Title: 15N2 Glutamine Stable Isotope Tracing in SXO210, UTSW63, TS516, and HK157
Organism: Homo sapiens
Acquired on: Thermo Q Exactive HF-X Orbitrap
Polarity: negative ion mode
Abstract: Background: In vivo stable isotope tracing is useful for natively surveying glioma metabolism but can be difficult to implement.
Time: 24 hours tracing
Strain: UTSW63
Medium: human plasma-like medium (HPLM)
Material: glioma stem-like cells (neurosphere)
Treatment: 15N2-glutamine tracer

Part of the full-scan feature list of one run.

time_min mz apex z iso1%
7.72 200.950 1.3e5 - -
7.72 277.931 1.3e5 - -
7.72 302.746 1.3e5 - -
7.72 326.064 1.2e5 - -
7.72 108.904 9.4e4 - -
7.72 224.819 9.0e4 - -
7.72 80.965 8.6e4 - -
7.72 297.883 8.2e4 - -
7.72 242.790 7.7e4 - -
7.72 328.924 6.0e4 - -
7.72 182.834 4.8e4 - -
7.72 267.027 4.1e4 - -
7.72 197.010 3.4e4 - -
7.74 132.886 3.4e5 - -
7.74 260.917 2.9e5 - -
7.74 302.927 2.8e5 - -
7.74 163.840 2.6e5 - -
7.74 224.841 2.5e5 - -
7.74 112.896 2.2e5 - -
7.74 246.057 2.0e5 - -
7.74 165.837 2.0e5 - -
7.74 144.869 1.6e5 - -
7.74 315.904 1.4e5 - -
7.74 315.041 1.3e5 - -
7.74 215.067 1.2e5 - -
7.74 332.069 1.1e5 - -
7.76 135.945 5.9e5 - -
7.76 346.891 5.3e5 - -
7.76 124.003 4.8e5 - -
7.76 311.912 3.9e5 - -
7.76 234.931 3.3e5 - -
7.76 406.902 3.2e5 1 26
7.76 137.940 2.6e5 - -
7.76 140.975 2.2e5 - -
7.76 440.872 1.9e5 - -
7.76 348.888 1.9e5 - -
7.76 335.902 1.7e5 - -
7.76 379.909 1.6e5 - -
7.76 142.973 1.5e5 - -
7.76 87.972 1.4e5 - -
7.76 286.879 8.4e4 - -
7.76 484.878 8.1e4 - -
7.76 78.959 6.3e4 - -
7.76 115.003 4.6e4 - -
7.78 94.990 2.5e5 - -
7.78 343.994 2.4e5 - -
7.78 168.043 2.3e5 - -
7.78 129.032 1.9e5 - -
7.78 242.961 1.5e5 - -
7.78 212.927 1.4e5 - -
7.78 176.961 1.4e5 - -
7.78 196.065 1.1e5 - -
7.78 136.891 1.1e5 - -
7.78 110.940 1.0e5 - -
7.78 150.889 1.0e5 - -
7.78 112.897 8.3e4 - -
7.78 248.054 8.3e4 - -
7.78 89.969 8.0e4 - -
7.78 106.981 8.0e4 - -
7.78 332.923 6.7e4 - -
7.78 172.832 4.8e4 - -
7.80 133.988 5.8e5 - -
7.80 174.964 5.5e5 - -
7.80 306.076 3.7e5 - -
7.80 96.015 3.2e5 - -
7.80 167.021 3.0e5 - -
7.80 125.004 2.9e5 - -
7.80 199.937 2.8e5 - -
7.80 170.833 2.7e5 - -
7.80 380.905 2.7e5 1 37
7.80 379.135 2.5e5 - -
7.80 112.999 2.3e5 - -
7.80 200.951 1.9e5 - -
7.80 251.017 1.7e5 - -
7.80 127.051 1.6e5 - -
7.80 351.976 1.6e5 - -
7.80 173.968 1.5e5 - -
7.80 698.078 1.5e5 - -
7.80 102.064 1.5e5 - -
7.80 111.947 1.4e5 - -
7.80 196.074 1.4e5 - -
7.80 217.048 1.4e5 - -
7.80 255.898 1.3e5 - -
7.80 161.981 1.3e5 - -
7.80 300.891 1.1e5 - -
7.80 230.010 1.1e5 - -
7.80 233.078 1.0e5 - -
7.80 127.015 1.0e5 - -
7.80 344.936 7.8e4 - -
7.80 217.089 6.9e4 - -
7.80 169.833 6.7e4 - -
7.80 217.023 6.5e4 - -
7.80 185.118 6.0e4 - -
7.80 101.058 5.6e4 - -
7.82 203.067 5.8e5 - -
7.82 183.032 5.7e5 - -
7.82 285.989 4.7e5 - -
7.82 321.966 4.4e5 - -
7.82 228.013 4.4e5 - -
7.82 88.004 4.2e5 - -
7.82 492.133 4.2e5 - -
7.82 226.016 3.2e5 - -
7.82 417.066 2.9e5 - -
7.82 219.032 2.8e5 - -
7.82 466.123 2.6e5 - -
7.82 134.894 2.5e5 - -
7.82 227.081 2.2e5 - -
7.82 418.000 2.1e5 - -
7.82 282.033 2.0e5 - -
7.82 322.041 1.9e5 - -
7.82 328.962 1.9e5 - -
7.82 226.954 1.9e5 - -
7.82 378.097 1.9e5 - -
7.82 173.056 1.8e5 - -
7.82 185.029 1.8e5 - -
7.82 299.965 1.7e5 - -
7.82 227.010 1.7e5 - -
7.82 81.953 1.7e5 - -
7.82 227.011 1.6e5 - -
7.82 239.924 1.6e5 - -
7.82 195.051 1.6e5 - -
7.82 415.069 1.5e5 - -
7.82 224.024 1.5e5 - -
7.82 172.830 1.3e5 - -
7.82 241.921 1.3e5 - -
7.82 320.044 1.2e5 - -
7.82 387.789 1.0e5 - -
7.82 367.105 9.7e4 - -
7.82 402.895 9.6e4 - -
7.82 275.054 9.4e4 - -
7.82 154.880 8.8e4 - -
7.82 191.019 8.2e4 - -
7.82 167.835 7.5e4 - -
7.82 309.170 7.4e4 - -
7.82 330.959 6.7e4 - -
7.82 386.921 6.4e4 - -
7.82 348.038 6.1e4 - -
7.84 132.954 6.1e5 - -
7.84 318.051 5.3e5 - -
7.84 341.108 3.8e5 1 16
7.84 159.984 2.5e5 - -
7.84 173.082 2.3e5 - -
7.84 576.030 1.7e5 - -
7.84 124.014 1.6e5 - -
7.84 293.175 1.4e5 - -
7.84 315.854 1.2e5 - -
7.84 227.079 1.1e5 - -
7.84 299.880 1.0e5 - -
7.84 122.024 8.6e4 - -
7.86 143.071 1.6e5 - -
7.86 313.857 1.2e5 - -
7.86 251.032 7.9e4 - -
7.86 302.746 7.0e4 - -
7.86 598.012 6.0e4 - -
7.86 185.154 3.4e4 - -
7.88 662.102 1.8e5 - -
7.88 220.988 1.1e5 - -
7.88 284.774 1.1e5 - -
7.88 282.978 8.6e4 - -
7.88 263.882 7.8e4 - -
7.88 171.139 6.9e4 - -
7.88 268.801 6.5e4 - -
7.88 138.019 6.0e4 - -
7.88 210.842 5.6e4 - -
7.90 252.038 3.6e5 - -
7.90 254.035 2.9e5 - -
7.90 147.023 1.1e5 - -
7.90 157.013 1.1e5 - -
7.90 140.986 6.9e4 - -
7.90 154.966 5.6e4 - -
7.90 404.104 5.1e4 - -
7.90 282.777 4.6e4 - -
7.90 211.965 4.3e4 - -
7.90 256.991 3.4e4 - -
7.92 205.014 5.1e5 - -
7.92 207.011 1.7e5 - -
7.92 203.020 8.5e4 - -
7.92 232.033 6.9e4 - -
7.92 209.030 5.1e4 - -
7.92 229.059 5.0e4 - -
7.92 562.035 4.9e4 - -
7.92 157.050 4.6e4 - -
7.92 226.996 4.4e4 - -
7.93 119.947 4.1e5 - -
7.93 146.966 2.1e5 - -
7.93 156.001 1.8e5 - -
7.93 154.025 1.3e5 - -
7.93 116.928 5.9e4 - -
7.93 318.876 4.1e4 - -
7.93 96.976 4.1e4 - -
7.93 337.898 3.3e4 - -
7.95 413.028 1.5e5 - -
7.95 412.031 1.2e5 - -
7.95 121.944 1.1e5 - -
7.95 238.910 6.3e4 - -
7.95 214.866 5.6e4 - -
7.95 141.048 4.6e4 - -
7.95 145.999 3.4e4 - -
7.97 116.972 3.8e5 - -
7.97 76.970 2.3e5 - -
